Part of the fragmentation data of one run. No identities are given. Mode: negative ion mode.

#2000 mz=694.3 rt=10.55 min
126.9 100
218.8 42

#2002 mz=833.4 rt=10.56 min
126.9 69
531.4 9
705.5 38
706.5 20
707.4 21
785.7 28
786.7 24
787.7 9
788.7 9
833.4 100

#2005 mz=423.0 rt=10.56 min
365.2 100

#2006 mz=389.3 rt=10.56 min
329.3 100

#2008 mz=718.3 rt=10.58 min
282.3 1
306.0 1
308.3 1
312.3 100
313.3 24
314.3 3
514.3 2
578.3 2
598.3 1
699.6 2

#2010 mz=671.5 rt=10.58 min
116.9 5
117.9 4
269.2 25
281.2 19
282.3 5
282.3 7
611.3 5
612.3 5
671.5 100
671.6 4

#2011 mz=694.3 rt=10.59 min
126.9 100
677.4 59

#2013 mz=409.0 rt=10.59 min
389.3 100
390.3 59
409.3 55

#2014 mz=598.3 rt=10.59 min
116.9 7
126.9 17
269.2 8
269.2 8
283.0 7
533.3 100
534.4 23
535.3 9
535.4 18

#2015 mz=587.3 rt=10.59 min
113.0 39
255.2 100
255.2 25
305.1 30
533.4 89
534.3 45
535.4 45

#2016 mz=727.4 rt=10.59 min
126.9 32
255.2 40
651.4 35
669.6 28
669.6 50
680.6 25
680.6 36
681.6 25
682.6 32
727.4 100

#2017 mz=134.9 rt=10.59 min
134.9 100

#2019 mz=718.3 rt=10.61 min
283.0 1
303.0 2
312.3 100
313.3 22
314.3 2
323.0 1
503.4 1
510.9 1
514.3 2
578.3 2

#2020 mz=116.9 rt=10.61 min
100.9 50
116.9 100

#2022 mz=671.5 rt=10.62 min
116.9 11
126.9 4
269.3 14
281.2 26
282.3 10
284.3 5
442.7 3
468.2 4
611.3 8
671.5 100

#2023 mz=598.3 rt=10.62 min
126.9 24
162.1 12
350.6 18
533.3 100
534.4 90
535.4 42
536.3 13

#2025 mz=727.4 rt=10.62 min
116.9 44
126.9 43
651.4 33
669.6 31
680.6 100
681.6 62
682.6 23
683.6 29
695.4 60
727.4 64

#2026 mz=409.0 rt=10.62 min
312.3 32
389.3 100
390.3 59

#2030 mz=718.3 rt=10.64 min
312.3 100
313.3 15
314.3 2
323.0 1
514.3 1
522.7 1
578.3 2
598.3 2
716.6 1
718.6 1

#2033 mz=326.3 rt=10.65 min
281.3 100

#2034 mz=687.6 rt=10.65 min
126.9 11
134.9 10
313.3 6
357.3 6
641.6 100
642.6 46
643.6 15
687.4 8
687.5 9

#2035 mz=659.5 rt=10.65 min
126.9 10
269.2 32
270.2 4
312.3 4
611.3 4
612.3 5
623.5 5
659.5 100

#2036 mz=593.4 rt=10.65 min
113.0 14
116.9 63
117.9 12
118.9 9
161.1 50
162.1 14
531.4 15
533.4 100
534.4 78
535.3 12

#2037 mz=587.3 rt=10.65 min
114.9 20
115.0 20
255.2 100
256.2 29
533.4 68
534.4 18
585.2 16
585.5 22
585.5 22
587.5 18

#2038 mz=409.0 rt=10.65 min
389.3 88
390.3 62
391.3 100

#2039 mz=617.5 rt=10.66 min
126.9 15
363.2 94
364.2 17
365.2 18
531.4 100
532.4 54
601.4 91
602.5 46
603.5 14
617.5 41

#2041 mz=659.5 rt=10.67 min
126.9 3
255.2 2
269.2 51
270.3 3
389.2 3
390.2 2
495.3 2
623.5 2
657.5 3
659.5 100

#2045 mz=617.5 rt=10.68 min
363.2 59
364.2 47
365.2 12
531.4 84
532.4 20
533.4 8
601.5 100
602.5 30
603.4 14
617.5 42

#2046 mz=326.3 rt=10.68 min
228.8 100

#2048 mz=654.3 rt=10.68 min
103.0 6
113.0 100
126.9 13
163.0 9
255.2 17
283.2 13

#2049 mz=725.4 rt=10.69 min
126.9 30
234.0 13
235.0 15
678.4 20
680.6 50
681.6 16
693.4 26
695.4 15
725.4 13
725.4 100

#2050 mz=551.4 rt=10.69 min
533.4 100
534.4 58
535.4 18

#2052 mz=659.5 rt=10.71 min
126.9 1
167.3 2
255.2 2
269.2 34
270.3 7
271.3 4
389.2 3
659.5 100

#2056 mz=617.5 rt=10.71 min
126.9 15
363.2 100
364.2 27
365.2 8
531.4 64
532.4 29
601.5 78
602.5 28
603.4 11
617.5 26

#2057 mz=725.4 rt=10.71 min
116.9 14
126.9 35
234.0 15
667.4 14
677.5 16
680.6 52
681.6 15
725.4 100

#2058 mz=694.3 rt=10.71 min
126.9 100
137.9 69

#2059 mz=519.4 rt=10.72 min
387.3 6
473.4 100
474.4 30
475.4 9

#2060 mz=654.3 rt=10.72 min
113.0 56
119.0 43
163.0 100
164.0 12
255.2 6
255.2 10
283.1 7
312.3 50
352.3 9
367.3 7

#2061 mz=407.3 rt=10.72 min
311.3 24
389.3 100
390.3 40
407.3 15
407.3 14

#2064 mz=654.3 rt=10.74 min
112.0 4
113.0 20
119.0 30
120.0 5
163.0 100
221.0 4
255.2 9
281.0 5
312.3 41
313.3 13

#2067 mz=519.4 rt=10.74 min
190.0 5
473.4 100
474.4 54
475.4 5

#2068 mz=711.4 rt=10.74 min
326.1 25
647.4 27
667.4 25
668.4 23
679.4 100
680.4 52
681.4 30
711.4 33
711.4 62

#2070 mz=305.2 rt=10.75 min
219.1 100
220.1 43
226.8 46
228.8 20
289.2 70
290.2 39
305.2 71

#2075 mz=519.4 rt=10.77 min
389.3 4
473.4 100
474.4 26

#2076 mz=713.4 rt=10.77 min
126.9 23
299.1 14
649.4 15
654.6 53
655.6 13
679.4 15
680.4 16
711.4 18
713.4 100
713.5 14

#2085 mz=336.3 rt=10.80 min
336.3 100

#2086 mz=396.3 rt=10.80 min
336.3 100

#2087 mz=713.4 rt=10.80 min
126.9 32
136.0 12
649.4 13
649.4 12
654.4 12
654.6 17
679.4 13
680.4 20
713.4 100

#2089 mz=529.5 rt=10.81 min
527.4 10
529.5 100

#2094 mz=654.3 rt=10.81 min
113.0 14
119.0 59
126.9 7
155.5 6
163.0 100
312.3 40
313.3 10
359.0 8

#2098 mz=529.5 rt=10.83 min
242.8 9
529.5 100

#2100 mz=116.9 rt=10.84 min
100.9 38
116.9 100

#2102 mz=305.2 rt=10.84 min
145.1 17
210.3 17
219.1 100
228.8 33
289.2 59
305.2 59

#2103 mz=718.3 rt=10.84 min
293.0 1
312.3 100
313.3 21
314.3 4
514.3 2
578.3 3
579.3 2
598.3 1
681.6 2
716.6 3

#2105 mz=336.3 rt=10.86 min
336.3 100

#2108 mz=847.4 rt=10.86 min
116.9 75
126.9 100
228.8 24
719.5 43
721.5 32
787.7 30
847.4 27
847.4 64

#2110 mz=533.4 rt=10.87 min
126.9 2
219.1 2
457.4 1
473.4 100
474.4 37
475.4 7
533.4 5

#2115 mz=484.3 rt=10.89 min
371.9 100
424.3 90

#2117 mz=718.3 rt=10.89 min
126.9 1
283.0 1
312.3 100
313.3 20
314.3 1
578.3 2
579.3 2
598.3 2
716.6 2
718.6 1

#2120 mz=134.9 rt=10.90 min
134.0 7
134.9 100

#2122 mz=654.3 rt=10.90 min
145.0 12
163.0 3
169.0 3
171.0 8
172.0 3
189.0 13
312.3 100
313.3 20
484.3 28
485.3 7

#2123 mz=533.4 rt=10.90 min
387.3 2
457.4 2
473.4 100
474.4 34
474.5 1
475.4 8
533.4 6

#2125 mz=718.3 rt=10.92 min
312.3 100
313.3 21
314.3 2
534.3 1
578.3 2
716.6 2

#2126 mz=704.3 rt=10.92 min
126.9 2
228.8 5
230.8 4
312.3 12
641.6 21
642.6 100
643.6 48
644.6 9
645.6 2
702.5 3

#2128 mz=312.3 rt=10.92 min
264.3 15
312.3 100

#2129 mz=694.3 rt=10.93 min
102.6 59
270.4 100
677.4 68

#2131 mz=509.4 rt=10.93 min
363.2 100
433.3 46
509.3 57

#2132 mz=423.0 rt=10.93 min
235.1 85
365.2 100

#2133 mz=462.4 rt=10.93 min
112.0 84
166.1 100
184.1 92
462.4 42

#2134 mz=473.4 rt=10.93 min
219.1 19
268.8 5
293.4 5
355.8 4
387.3 7
457.4 7
458.4 4
473.4 100

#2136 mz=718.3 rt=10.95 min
126.9 1
283.0 1
312.3 100
313.3 24
314.3 2
578.3 2
598.3 1
716.6 1

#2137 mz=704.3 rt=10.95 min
228.8 4
230.8 3
312.3 16
313.3 5
641.6 18
642.6 100
643.6 48
643.6 2
644.6 12
702.5 3

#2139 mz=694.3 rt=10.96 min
126.9 100
174.8 58
218.8 75
327.1 56
649.4 78
677.5 57

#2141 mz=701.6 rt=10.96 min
228.8 2
312.3 10
313.3 3
426.3 1
476.3 2
496.3 1
641.6 100
642.6 60
643.6 19
644.6 1

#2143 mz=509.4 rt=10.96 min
125.0 24
363.2 28
509.3 100

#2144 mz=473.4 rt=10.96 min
219.1 7
226.0 3
387.3 5
388.3 3
389.3 3
457.4 5
458.4 3
473.4 100

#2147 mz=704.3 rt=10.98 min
298.3 3
312.3 15
313.3 5
641.6 18
642.6 100
643.5 4
643.6 41
644.6 13
645.6 3
702.5 5

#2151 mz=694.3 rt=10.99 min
126.9 70
216.8 69
218.8 100
266.0 46

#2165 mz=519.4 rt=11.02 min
343.2 7
473.4 100
474.4 44
475.4 7

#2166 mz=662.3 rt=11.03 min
126.9 15
270.3 10
312.3 11
363.2 31
531.4 29
532.4 13
601.5 29
617.5 100
618.5 45
660.5 12

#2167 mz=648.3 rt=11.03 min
126.9 71
247.0 56
474.4 58
646.5 100

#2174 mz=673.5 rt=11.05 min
118.9 4
255.2 4
269.2 9
282.3 6
283.3 23
284.3 4
612.3 4
671.5 9
673.5 100

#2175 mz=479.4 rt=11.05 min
389.3 100

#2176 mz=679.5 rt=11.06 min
126.9 100
228.8 15
425.7 13
677.4 47
679.4 22

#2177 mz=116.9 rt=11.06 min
100.9 47
116.9 100

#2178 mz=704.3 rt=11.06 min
116.9 2
228.8 6
230.8 3
298.3 2
312.3 13
329.3 3
641.6 18
642.6 100
643.6 38
644.6 16

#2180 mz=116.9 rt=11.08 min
100.9 45
116.9 100

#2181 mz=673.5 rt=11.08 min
116.9 3
126.9 3
255.2 5
269.3 13
282.3 4
283.3 28
284.3 3
322.1 3
611.3 5
673.5 100

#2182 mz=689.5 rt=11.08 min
134.9 17
136.9 10
269.2 12
284.3 16
297.3 8
313.3 7
641.6 81
642.6 68
643.6 42
689.5 100

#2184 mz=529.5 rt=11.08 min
527.4 12
529.5 100

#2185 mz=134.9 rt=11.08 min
134.9 100

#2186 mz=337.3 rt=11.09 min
336.3 19
337.3 100

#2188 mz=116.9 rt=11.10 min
100.0 1
100.9 27
116.9 100

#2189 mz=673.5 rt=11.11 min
116.9 5
126.9 6
269.3 9
282.3 5
283.3 16
284.3 4
389.2 4
611.3 4
612.3 4
673.5 100

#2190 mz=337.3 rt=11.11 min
219.8 9
337.3 100

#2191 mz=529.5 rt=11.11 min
126.9 5
529.5 100

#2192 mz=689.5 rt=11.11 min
116.9 14
126.9 19
164.1 15
284.3 17
297.3 16
641.6 100
642.6 90
643.6 30
644.6 13
689.5 55

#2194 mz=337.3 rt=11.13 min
337.3 100

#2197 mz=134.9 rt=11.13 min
134.9 100

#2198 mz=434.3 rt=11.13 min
116.9 49
139.0 53
312.3 100

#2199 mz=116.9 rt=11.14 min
100.1 1
100.9 49
116.9 100

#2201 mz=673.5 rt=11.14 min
269.3 23
282.3 20
283.3 36
284.3 9
323.0 10
611.3 11
671.5 12
673.5 100

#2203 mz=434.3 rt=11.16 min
126.9 42
312.3 100

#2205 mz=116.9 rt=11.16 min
100.9 49
116.9 100

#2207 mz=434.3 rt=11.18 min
312.3 100
337.3 67

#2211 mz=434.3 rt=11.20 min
312.3 100

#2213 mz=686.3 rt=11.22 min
126.9 6
134.9 33
283.0 7
312.3 8
312.3 7
641.6 100
642.6 25

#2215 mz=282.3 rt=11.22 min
282.3 100

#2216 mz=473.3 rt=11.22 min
219.1 7
315.9 5
473.4 100

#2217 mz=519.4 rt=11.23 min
473.4 100
474.4 33
475.4 5
504.3 7

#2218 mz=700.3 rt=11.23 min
121.0 2
312.3 18
313.3 3
476.3 2
476.3 2
496.3 2
516.3 2
641.6 100
642.6 32
643.6 2

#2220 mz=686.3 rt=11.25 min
126.9 5
134.9 7
265.0 6
312.3 9
313.3 6
324.2 5
476.3 8
553.9 10
641.6 100
642.6 44

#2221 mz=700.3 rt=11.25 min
139.0 2
312.3 25
313.3 7
476.3 4
496.3 2
516.3 4
641.5 2
641.6 100
642.6 33
643.6 2

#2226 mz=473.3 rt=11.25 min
387.3 11
444.7 6
457.3 7
473.4 100

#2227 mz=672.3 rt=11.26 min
116.9 6
117.9 3
126.9 2
138.5 2
271.7 2
282.3 3
282.3 100
283.3 20
611.3 5
612.3 2

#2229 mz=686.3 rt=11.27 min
312.3 20
313.3 6
641.6 100
642.6 31

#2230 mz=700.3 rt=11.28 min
305.0 3
312.3 28
313.3 8
456.3 5
476.3 6
496.3 6
516.3 4
517.3 3
641.6 100
642.6 28

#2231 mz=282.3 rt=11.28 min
281.3 49
282.3 100

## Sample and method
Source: Asparagopsis taxiformis
Instrument: Bruker timsTOF
Study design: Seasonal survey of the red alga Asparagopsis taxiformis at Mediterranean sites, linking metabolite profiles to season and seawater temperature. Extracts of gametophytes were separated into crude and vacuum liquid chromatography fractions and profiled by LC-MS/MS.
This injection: time: Fall; sampling year: 2022; material: gametophyte thalli; site: Shikmona; chromatography: Reversed phase; Phenomenex Kinetex C18 (50 x 2.1mm,1.7um)
Dataset: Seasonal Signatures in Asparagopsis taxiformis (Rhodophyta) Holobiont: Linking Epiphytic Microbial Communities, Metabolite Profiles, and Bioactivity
